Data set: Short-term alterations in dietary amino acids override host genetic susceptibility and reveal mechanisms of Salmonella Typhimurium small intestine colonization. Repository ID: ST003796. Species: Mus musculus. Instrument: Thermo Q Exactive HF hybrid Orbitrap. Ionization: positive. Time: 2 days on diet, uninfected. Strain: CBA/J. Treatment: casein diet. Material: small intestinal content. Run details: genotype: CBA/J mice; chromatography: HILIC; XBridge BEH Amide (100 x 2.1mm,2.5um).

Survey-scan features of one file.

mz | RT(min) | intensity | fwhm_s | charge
155.030 | 10.55 | 7.5e5 | 3 | 1
571.320 | 10.55 | 5.6e5 | 6 | 2
693.831 | 10.55 | 5.6e5 | 6 | 1
110.009 | 10.56 | 3.7e6 | 3 | 1
331.135 | 10.56 | 2.6e6 | 6 | 1
616.318 | 10.56 | 1.7e6 | 6 | 2
309.155 | 10.56 | 1.3e6 | 7 | -
309.176 | 10.56 | 1.4e6 | 6 | -
77.290 | 10.57 | 1.3e6 | 2 | -
114.004 | 10.57 | 5.5e5 | 4 | -
310.163 | 10.57 | 1.4e6 | 2 | -
128.019 | 10.57 | 1.1e6 | 6 | 1
309.156 | 10.58 | 1.6e6 | 6 | -
225.123 | 10.58 | 7.0e5 | 16 | -
639.293 | 10.58 | 5.0e5 | 8 | -
446.225 | 10.58 | 6.9e5 | 4 | 2
323.193 | 10.58 | 5.4e5 | 6 | 2
348.188 | 10.59 | 1.0e6 | 5 | -
606.838 | 10.59 | 9.7e5 | 5 | 2
110.009 | 10.61 | 2.4e6 | 2 | -
513.205 | 10.61 | 8.1e5 | 6 | 1
499.773 | 10.61 | 5.0e5 | 5 | -
552.288 | 10.61 | 4.9e5 | 13 | -
318.177 | 10.62 | 9.2e5 | 6 | 1
74.096 | 10.62 | 3.4e6 | 12 | -
246.134 | 10.63 | 6.0e5 | 19 | -
291.155 | 10.63 | 3.7e6 | 16 | 1
310.163 | 10.63 | 1.8e6 | 4 | -
77.290 | 10.63 | 1.5e6 | 4 | -
481.924 | 10.63 | 8.2e5 | 4 | 3
273.144 | 10.64 | 2.7e6 | 16 | 1
377.696 | 10.64 | 7.2e5 | 4 | 2
437.746 | 10.65 | 6.2e5 | 5 | -
368.202 | 10.65 | 5.4e5 | 5 | -
436.746 | 10.65 | 4.7e5 | 4 | 2
617.324 | 10.66 | 3.2e6 | 6 | 1
311.169 | 10.66 | 2.9e6 | 15 | -
77.290 | 10.66 | 1.6e6 | 4 | -
572.377 | 10.66 | 4.8e5 | 6 | 1
331.147 | 10.67 | 3.4e6 | 10 | 1
